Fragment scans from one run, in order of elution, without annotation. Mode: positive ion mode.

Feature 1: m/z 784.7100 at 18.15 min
# Peak m/z	Relative intensity
260.209	0.40
437.272	0.25
470.991	0.45
523.354	0.64
550.459	0.36
564.522	0.53
566.209	0.30
599.272	0.24
599.494	0.41
602.616	0.26
623.086	0.34
641.272	0.28
653.304	0.29
658.303	0.42
675.117	0.55
731.881	0.37
737.060	0.57
739.300	0.35
742.587	0.26
743.424	0.30
744.368	0.46
745.681	0.49
746.365	0.32
747.272	0.31
747.834	0.33
753.678	0.46
761.393	0.69
762.148	0.27
764.222	0.36
765.350	0.44
766.214	0.30
767.627	0.36
774.429	0.29
774.742	1.00
775.181	0.41
782.750	0.59

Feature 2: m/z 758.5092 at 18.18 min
# Peak m/z	Relative intensity
263.178	0.20
271.868	0.16
298.963	0.16
324.336	0.19
364.065	0.13
389.741	0.15
394.428	0.19
404.176	0.16
430.084	0.16
550.067	0.18
562.684	0.18
596.949	0.18
644.468	0.22
657.551	0.29
658.881	0.13
659.183	0.14
664.251	0.31
676.460	0.16
677.741	0.19
689.835	0.24
699.155	0.37
710.399	0.17
712.179	0.18
713.310	0.28
721.483	0.40
723.803	0.14
734.115	0.14
735.779	0.32
738.610	0.91
739.454	1.00
740.085	0.40
740.322	0.52
740.692	0.13
741.241	0.18
741.993	0.18
756.504	0.23

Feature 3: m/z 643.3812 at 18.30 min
# Peak m/z	Relative intensity
217.116	0.27
361.866	0.24
364.249	0.32
391.212	0.25
401.241	0.26
429.272	0.28
462.241	0.51
496.084	0.51
496.959	0.24
510.240	0.26
512.209	0.22
522.991	0.21
525.930	0.41
543.366	0.26
548.928	0.23
550.776	0.40
562.213	0.24
563.024	0.36
565.428	0.34
566.430	0.32
570.585	0.42
579.929	0.28
580.121	0.22
583.400	0.46
584.540	0.33
599.199	1.00
604.424	0.26
612.054	0.50
618.774	0.25
621.115	0.23
622.405	0.36
623.486	0.31
624.553	0.25
625.079	0.39
626.271	0.25
637.803	0.31

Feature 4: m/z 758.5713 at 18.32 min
# Peak m/z	Relative intensity
233.282	0.40
276.147	0.29
290.053	0.31
323.991	0.60
345.053	0.29
349.991	0.38
363.022	0.50
398.252	0.63
496.270	0.31
541.661	0.30
553.741	0.43
575.523	0.45
611.511	0.55
640.897	0.30
641.244	0.42
646.803	0.38
657.535	0.30
664.430	0.27
686.428	0.30
688.630	0.34
699.990	0.56
704.272	0.36
708.898	0.32
710.359	0.47
711.222	1.00
711.582	0.32
718.149	0.35
731.475	0.35
736.373	0.71
738.466	0.45
738.716	0.37
739.611	0.31
740.358	0.46
740.589	0.59
744.241	0.32
749.404	0.38

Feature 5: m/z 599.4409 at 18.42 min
# Peak m/z	Relative intensity
187.085	0.63
198.959	0.58
217.022	0.54
238.991	0.48
245.142	0.66
256.990	0.61
328.784	0.80
330.209	0.55
385.115	0.56
415.147	0.60
449.301	0.97
467.201	0.41
485.584	0.51
497.147	0.95
522.008	0.68
523.376	0.50
523.653	0.47
528.024	0.64
535.111	0.89
539.101	0.72
540.615	0.46
552.681	0.53
555.144	0.85
555.382	0.64
569.003	0.62
576.274	0.58
577.337	0.45
578.789	0.45
579.090	0.81
579.398	1.00
579.995	0.50
580.596	0.91
580.895	0.42
581.765	0.82
582.499	0.46
584.272	0.47

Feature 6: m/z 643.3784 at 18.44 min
# Peak m/z	Relative intensity
214.084	0.31
345.116	0.43
363.897	0.37
405.147	0.33
490.165	0.30
493.143	0.41
508.929	0.37
517.352	0.55
537.186	0.33
542.657	0.90
543.698	0.38
544.217	0.40
544.497	0.26
545.865	0.31
552.931	0.38
553.103	0.37
555.268	0.46
561.490	0.43
567.907	0.27
579.397	0.39
581.340	0.37
582.492	0.44
596.147	0.28
599.218	1.00
599.502	0.53
601.641	0.35
608.361	0.24
609.740	0.26
610.213	0.41
615.584	0.26
621.224	0.37
623.678	0.31
629.273	0.32
634.116	0.26
635.648	0.36
640.460	0.61

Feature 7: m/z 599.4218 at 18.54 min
# Peak m/z	Relative intensity
201.897	0.25
479.178	0.21
483.709	0.21
492.959	0.22
493.240	0.30
499.084	0.27
500.223	0.30
501.013	0.23
503.459	0.40
508.147	0.23
509.584	0.20
518.428	0.32
520.138	0.28
521.147	0.53
521.983	0.28
522.575	0.90
522.749	0.22
523.061	0.23
526.047	0.24
537.138	0.25
547.116	0.25
549.551	0.61
551.728	0.36
552.997	0.21
553.167	0.29
555.146	0.82
555.444	0.26
560.928	0.22
577.053	0.20
578.147	0.24
578.791	0.35
579.522	0.31
579.773	0.36
580.035	1.00
582.154	0.22
592.585	0.29

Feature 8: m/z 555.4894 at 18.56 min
# Peak m/z	Relative intensity
250.053	0.23
334.116	0.17
361.869	0.55
362.974	0.33
455.168	1.00
463.679	0.18
474.745	0.17
475.013	0.20
481.054	0.20
487.575	0.17
490.459	0.22
492.028	0.25
492.723	0.42
493.686	0.19
495.990	0.18
496.136	0.15
496.684	0.20
498.335	0.42
508.687	0.16
509.211	0.16
510.116	0.26
510.678	0.16
511.197	0.17
523.190	0.22
524.939	0.30
525.767	0.19
527.446	0.36
532.192	0.53
532.856	0.29
535.245	0.19
536.235	0.33
537.400	0.16
542.459	0.19
545.366	0.23
545.743	0.25
552.704	0.27

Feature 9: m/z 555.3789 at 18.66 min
# Peak m/z	Relative intensity
256.182	0.16
361.861	0.49
364.897	0.27
393.272	0.20
404.789	0.13
425.522	0.18
436.778	0.18
455.215	1.00
470.553	0.30
483.772	0.19
484.959	0.17
492.397	0.16
492.781	0.16
493.283	0.19
494.990	0.14
495.682	0.15
496.555	0.13
496.982	0.42
499.117	0.16
501.467	0.13
509.040	0.13
509.703	0.36
510.111	0.21
512.334	0.14
516.251	0.28
518.787	0.27
524.561	0.22
524.870	0.31
525.765	0.27
529.132	0.13
531.241	0.13
531.497	0.13
535.578	0.18
536.892	0.15
552.732	0.60
553.656	0.13

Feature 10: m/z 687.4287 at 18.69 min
# Peak m/z	Relative intensity
343.898	0.39
361.870	0.50
405.166	0.61
428.928	0.45
431.053	0.49
492.961	0.32
495.217	0.49
502.044	0.83
537.118	0.31
559.553	0.29
570.866	0.36
578.679	0.62
587.131	0.49
587.681	0.38
593.754	0.32
595.843	0.89
596.397	0.39
596.959	0.44
608.022	0.41
609.624	0.57
610.318	0.62
613.434	0.45
616.588	0.54
625.669	0.34
627.991	0.37
640.017	0.38
640.393	0.59
642.298	0.52
642.917	0.34
643.193	1.00
664.178	0.39
668.280	0.34
668.467	0.43
669.351	0.75
670.863	0.33
679.364	0.98

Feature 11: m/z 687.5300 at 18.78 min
# Peak m/z	Relative intensity
295.209	0.25
347.120	0.33
361.233	0.31
361.772	0.30
363.709	0.19
389.178	0.20
433.237	0.16
472.148	0.44
490.772	0.23
493.175	0.19
494.179	0.18
533.868	0.33
576.945	0.50
588.938	0.18
593.902	0.17
595.900	0.33
606.046	0.19
607.575	0.16
608.585	0.15
612.157	0.18
613.366	0.17
614.341	0.42
631.054	0.20
641.296	0.23
643.302	1.00
644.054	0.35
644.338	0.31
646.053	0.18
662.348	0.48
668.319	0.27
669.097	0.54
669.400	0.57
676.272	0.17
678.714	0.29
683.147	0.20
685.296	0.19

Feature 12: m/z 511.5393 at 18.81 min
# Peak m/z	Relative intensity
199.858	0.26
262.897	0.24
323.053	0.29
377.303	0.25
384.967	0.34
410.928	0.29
413.043	0.35
420.053	0.28
421.991	0.38
437.074	0.83
449.178	0.70
453.027	1.00
456.991	0.25
465.132	0.55
465.996	0.57
467.246	0.46
469.053	0.24
474.128	0.51
475.248	0.53
476.211	0.35
482.021	0.65
482.674	0.63
484.183	0.51
491.827	0.52
492.583	0.58
494.761	0.58
495.532	0.69
498.964	0.33
503.099	0.32
503.503	0.55
506.165	0.77
509.093	0.29

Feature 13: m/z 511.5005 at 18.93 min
# Peak m/z	Relative intensity
339.148	0.38
384.976	0.98
420.072	0.74
430.965	0.49
434.491	0.39
437.130	0.58
444.365	0.64
447.241	0.44
448.115	0.88
451.273	0.35
456.001	0.45
466.002	0.35
469.190	0.35
471.553	0.57
472.554	0.59
474.274	0.59
475.334	0.37
475.547	0.57
484.163	0.68
486.492	0.91
487.762	0.60
487.931	0.75
489.370	0.34
489.890	0.78
490.587	0.33
491.384	1.00
491.931	0.77
492.832	0.31
493.782	0.86
494.186	0.63
496.704	0.78
497.947	0.45
500.399	0.51
505.899	0.34
507.776	0.37

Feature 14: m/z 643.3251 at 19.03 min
# Peak m/z	Relative intensity
261.147	0.05
287.147	0.05
361.866	0.05
429.147	0.06
431.272	0.06
475.147	0.06
498.273	0.08
504.928	0.09
542.492	0.05
544.148	0.05
546.678	0.10
550.782	0.08
561.129	0.09
562.124	0.06
567.959	0.07
569.084	0.06
573.093	0.06
574.959	0.07
579.837	0.05
584.553	0.08
596.743	0.05
598.242	0.05
598.925	0.06
599.197	0.27
601.899	0.05
604.613	0.11
605.088	0.04
613.210	0.04
622.553	0.05
625.165	0.06
626.084	0.08
632.749	0.08
636.012	0.05
639.189	0.11
640.928	0.09
643.320	1.00

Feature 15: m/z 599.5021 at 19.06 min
# Peak m/z	Relative intensity
468.805	0.31
478.709	0.26
494.143	0.04
499.116	1.00
525.585	0.54
536.803	0.25
581.335	0.59
582.062	0.30
588.708	0.16
593.490	0.23

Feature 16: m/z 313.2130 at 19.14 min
# Peak m/z	Relative intensity
110.960	0.18
123.069	0.45
145.052	0.13
151.116	0.22
156.960	0.62
163.084	0.44
169.053	0.40
183.084	0.35
199.115	0.19
237.177	0.30
239.116	0.15
257.269	0.67
267.209	0.33
268.272	1.00
284.178	0.18
286.240	0.36
292.678	0.14
293.362	0.06
294.241	0.18

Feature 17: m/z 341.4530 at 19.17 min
# Peak m/z	Relative intensity
108.983	0.09
123.056	0.09
124.147	0.17
193.082	0.04
201.147	0.10
205.084	0.31
243.082	0.04
265.052	0.04
267.335	0.18
284.146	0.10
285.280	1.00
286.209	0.34
293.928	0.13
294.741	0.14
295.003	0.07
309.051	0.04
309.278	0.08
314.178	0.22
320.991	0.21
323.240	0.04
324.052	0.07
325.840	0.08
329.147	0.19

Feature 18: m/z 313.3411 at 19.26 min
# Peak m/z	Relative intensity
109.052	1.00
111.104	0.15
120.990	0.20
125.053	0.15
137.145	0.07
151.085	0.13
157.143	0.22
165.022	0.53
166.209	0.53
173.178	0.32
187.083	0.07
191.018	0.05
219.209	0.10
228.960	0.09
238.740	0.08
239.178	0.23
240.303	0.61
257.249	0.22
258.271	0.12
290.178	0.08
294.116	0.33
295.240	0.18
295.928	0.11

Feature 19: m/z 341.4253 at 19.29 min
# Peak m/z	Relative intensity
109.048	0.12
111.147	0.47
121.084	0.43
134.927	0.27
139.052	0.19
164.053	0.88
177.146	0.27
229.053	1.00
230.240	0.45
239.053	0.18
265.960	0.55
266.184	0.57
284.913	0.39
325.173	0.17

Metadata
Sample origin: Fungi
Acquired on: amaZon X
Preparation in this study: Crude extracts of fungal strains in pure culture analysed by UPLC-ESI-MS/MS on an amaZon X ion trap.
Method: UPLC-ESI-MS/MS, amaZon X
Setting: root endosphere isolate
Material: crude extract of pure fungal culture
Study: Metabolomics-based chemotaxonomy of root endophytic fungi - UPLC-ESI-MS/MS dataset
